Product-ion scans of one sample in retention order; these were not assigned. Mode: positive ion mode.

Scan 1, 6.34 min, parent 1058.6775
large (>25%) at m/z 1058.6785.
small (<25%) at m/z 1057.7407,1058.5264.

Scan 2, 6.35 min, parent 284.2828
large (>25%) at m/z 284.2817.
small (<25%) at m/z 88.0437,102.0613,282.2076.

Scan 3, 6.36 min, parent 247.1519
large (>25%) at m/z 120.0533,124.0601,148.0630.
small (<25%) at m/z 107.0314,125.0614,153.0451,154.0496,165.0897,172.0897,189.0925.

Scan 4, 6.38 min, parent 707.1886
large (>25%) at m/z 523.4702,707.1873.
small (<25%) at m/z 137.1073,299.2465,379.2185,381.2909,524.4753,525.4744,537.4821,705.5145.

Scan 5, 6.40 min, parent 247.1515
large (>25%) at m/z 124.0595.
small (<25%) at m/z 98.0310,103.0248,107.0309,120.0520,125.0641,148.0635,154.0528,165.0904,189.0920.

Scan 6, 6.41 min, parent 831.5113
large (>25%) at m/z 831.5105.
small (<25%) at m/z 184.0477,299.2411,537.4882,538.4994,577.5129.

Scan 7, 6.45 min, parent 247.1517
large (>25%) at m/z 124.0599.
small (<25%) at m/z 70.0297,98.0287,107.0294,120.0527,125.0624,148.0636,154.0494,165.0918,189.0975.

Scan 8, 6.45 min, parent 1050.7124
large (>25%) at m/z 227.1599,342.1943,441.2655,455.2845,685.4477,686.4523,699.4648,1050.7074.
small (<25%) at m/z 199.1604,229.1017,328.1773,360.2044,366.2592,384.2731,442.2687,479.3427,483.3401,497.3530,568.3722,586.3832,596.4218,610.4473,700.4677,709.5113,822.5951,937.6281,1032.7130,1033.6954.

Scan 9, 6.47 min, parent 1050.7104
large (>25%) at m/z 227.1595,342.1932,441.2658,455.2811,497.3559,685.4491,686.4527,699.4662,1050.7133.
small (<25%) at m/z 86.0632,199.1605,229.1016,245.1698,328.1803,360.2038,366.2574,384.2665,456.2825,479.3440,483.3442,586.3837,596.4326,610.4435,700.4664,709.5125,937.6244,938.6337,1032.6958.

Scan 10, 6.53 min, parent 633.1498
large (>25%) at m/z 633.1487.
small (<25%) at m/z 123.0928,194.9842,223.0432,225.0435,284.9932,286.9999,299.0512,300.0548,301.0521,355.0583,356.0597,357.0558,358.0636,373.0804,439.3782,631.4575.

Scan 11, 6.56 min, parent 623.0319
large (>25%) at m/z 393.9639,477.9867,540.0042,558.0162,623.0319.
small (<25%) at m/z 269.9254,287.9370,289.9298,290.9159,291.9266,309.9410,311.9376,331.9435,333.9391,351.9513,352.9349,353.9486,373.9567,395.9596,413.9713,415.9672,455.9840,457.9794,475.9900,541.0053,559.0177.

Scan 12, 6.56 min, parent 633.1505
large (>25%) at m/z 633.1495.
small (<25%) at m/z 73.0119,109.0711,194.9835,223.0455,224.0499,225.0407,226.0294,227.0293,268.9850,281.0404,283.0370,284.9962,285.9991,286.9972,299.0488,300.0511,301.0497,355.0621,356.0612,357.0609,358.0586,359.0194,360.0198,361.0238,362.0179,372.0909,439.3777.

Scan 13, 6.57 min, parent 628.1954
large (>25%) at m/z 223.0461,225.0261,284.9971,299.0500,355.0602,356.0601,359.0188.
small (<25%) at m/z 73.0122,149.0207,167.0322,224.0472,226.0271,266.9848,281.0410,285.9973,286.9942,300.0515,301.0468,341.0110,357.0593,358.0569,360.0199,371.0929,372.0910,373.0813,429.0821,430.0792,625.0353.

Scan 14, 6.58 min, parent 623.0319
large (>25%) at m/z 477.9861,540.0040,558.0157,623.0313.
small (<25%) at m/z 269.9234,287.9358,289.9313,290.9160,291.9270,311.9378,329.9495,331.9437,351.9510,352.9355,353.9475,373.9564,393.9646,395.9620,413.9710,415.9670,455.9825,457.9792,475.9899,541.0067,559.0172.

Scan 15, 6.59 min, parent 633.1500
large (>25%) at m/z 633.1505.
small (<25%) at m/z 194.9824,223.0478,224.0492,225.0459,226.0290,227.0217,266.9845,267.9888,282.0347,284.9958,285.9945,286.9945,299.0518,300.0466,301.0508,303.0152,355.0617,356.0621,357.0583,358.0565,359.0210,359.0558,361.0244,362.0213,373.0888,431.0839,439.3668.

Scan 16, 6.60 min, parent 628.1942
large (>25%) at m/z 223.0460,225.0279,284.9965,299.0508,355.0611,356.0620.
small (<25%) at m/z 73.0126,149.0214,207.0129,224.0488,226.0264,266.9829,281.0381,285.9990,286.9967,300.0502,303.0076,341.0097,357.0574,358.0605,359.0186,360.0196,361.0185,371.0931,372.0927,373.0891,429.0812,625.0351.

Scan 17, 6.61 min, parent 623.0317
large (>25%) at m/z 477.9854,540.0041,558.0150,623.0316.
small (<25%) at m/z 269.9235,289.9297,290.9145,291.9267,331.9440,351.9528,373.9556,393.9635,413.9710,415.9656,455.9818,457.9788,475.9903,478.9858,541.0057,620.4107,620.9128.

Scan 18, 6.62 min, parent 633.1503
large (>25%) at m/z 633.1489.
small (<25%) at m/z 133.0600,167.0365,194.9826,223.0475,224.0464,225.0452,226.0269,227.0260,266.9816,268.9801,285.0005,286.9976,299.0505,300.0576,301.0490,343.0120,355.0596,356.0597,357.0611,358.0611,360.0208,372.0925,373.0895,439.3746,631.4101.

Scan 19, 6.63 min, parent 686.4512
large (>25%) at m/z 686.4507.
small (<25%) at m/z 89.0289,133.0602,144.0513,166.0685,210.0965,297.2651,565.5172,587.4932,684.4730.

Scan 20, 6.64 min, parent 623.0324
large (>25%) at m/z 477.9854,540.0043,558.0145,620.4108,623.0312.
small (<25%) at m/z 125.9650,269.9230,289.9310,290.9145,291.9295,329.9483,331.9448,333.9388,351.9517,352.9368,353.9478,373.9560,393.9641,395.9593,413.9714,415.9665,455.9833,457.9776,475.9891,478.9818,541.0078,620.9113,621.4130.

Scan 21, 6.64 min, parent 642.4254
large (>25%) at m/z 642.4233.
small (<25%) at m/z 133.0600,144.0526,166.0682,177.0931,255.2186,257.1972,271.2122,283.2487,299.2082,355.2377,369.2533,421.2437,639.3491,639.5998,640.3969,640.6038,640.9176.

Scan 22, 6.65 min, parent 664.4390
large (>25%) at m/z 664.4385.
small (<25%) at m/z 84.9941,95.0553,108.9977,109.0717,123.0896,127.0148,133.0611,136.0387,145.0241,177.0905,211.1902,212.1910,283.2495,311.2825,327.2041,341.2230,355.2402,369.2614,495.2619,495.4408,496.4464,523.4691,551.3207,565.5176,657.3627,661.5058,662.4489.

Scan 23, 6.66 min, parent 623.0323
large (>25%) at m/z 475.9901,477.9854,540.0040,558.0149,620.4108,623.0318.
small (<25%) at m/z 269.9232,287.9348,289.9310,290.9163,291.9271,311.9356,329.9475,331.9441,333.9386,351.9511,353.9459,373.9583,393.9637,395.9589,413.9713,415.9670,455.9829,457.9794,541.0065,620.9124,621.4152.

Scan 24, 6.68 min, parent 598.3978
large (>25%) at m/z 598.3973.
small (<25%) at m/z 71.0520,89.0272,133.0589,144.0537,166.0676,177.0919,221.1256,311.2844,312.3102,313.3232,329.3349,596.3860,596.6003.

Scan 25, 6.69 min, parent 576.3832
large (>25%) at m/z 576.3834.
small (<25%) at m/z 83.0524,89.0265,127.1223,133.0602,144.0523,166.0691,177.0917,188.0849,221.1184,375.1915,377.2064,421.2349.

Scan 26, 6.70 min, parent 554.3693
large (>25%) at m/z 554.3697.
small (<25%) at m/z 89.0281,124.0527,133.0594,144.0521,166.0669,177.0903,188.0842,229.1399,237.0899,283.2578,298.2578,299.0483,311.2834,326.1976,355.0616,377.2046,421.2343,525.2836,551.2922,551.3506,551.5087,551.6330,552.3282,552.3837,552.4988.

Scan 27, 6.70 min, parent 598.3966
large (>25%) at m/z 598.3966.
small (<25%) at m/z 71.0498,89.0273,137.0302,144.0522,171.0378,177.0910,312.3122,596.5944.

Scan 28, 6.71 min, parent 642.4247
large (>25%) at m/z 642.4242.
small (<25%) at m/z 89.0288,133.0611,144.0537,211.1864,255.2163,283.2506,284.2576,311.2871,524.4790,639.2972,640.3545,640.6035.

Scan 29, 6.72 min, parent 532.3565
large (>25%) at m/z 532.3546.
small (<25%) at m/z 89.0259,133.0591,144.0525,166.0710,177.0652,177.0928,188.0875,221.1151,311.1302,331.1615,361.1819,377.2040,417.2484,437.2244,473.3124,495.2980,525.2791.

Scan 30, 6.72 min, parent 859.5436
large (>25%) at m/z 859.5425.
small (<25%) at m/z 283.0051,577.5079,603.5354,857.5331.

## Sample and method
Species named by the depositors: Skin microbe isolates
Acquired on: impact HD
Study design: Bacterial and fungal isolates from healthy human skin were grown in TSB and their culture extracts profiled by LC-MS/MS. The dataset is a metabolomic resource of individual isolates, with internal QC runs and no designed comparison groups.
Run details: extract: SPE HLB, 100% MeOH elution; setting: human skin isolate; medium: TSB; material: culture extract of skin isolate
Title: Human Skin Microbiome Isolates
Keywords: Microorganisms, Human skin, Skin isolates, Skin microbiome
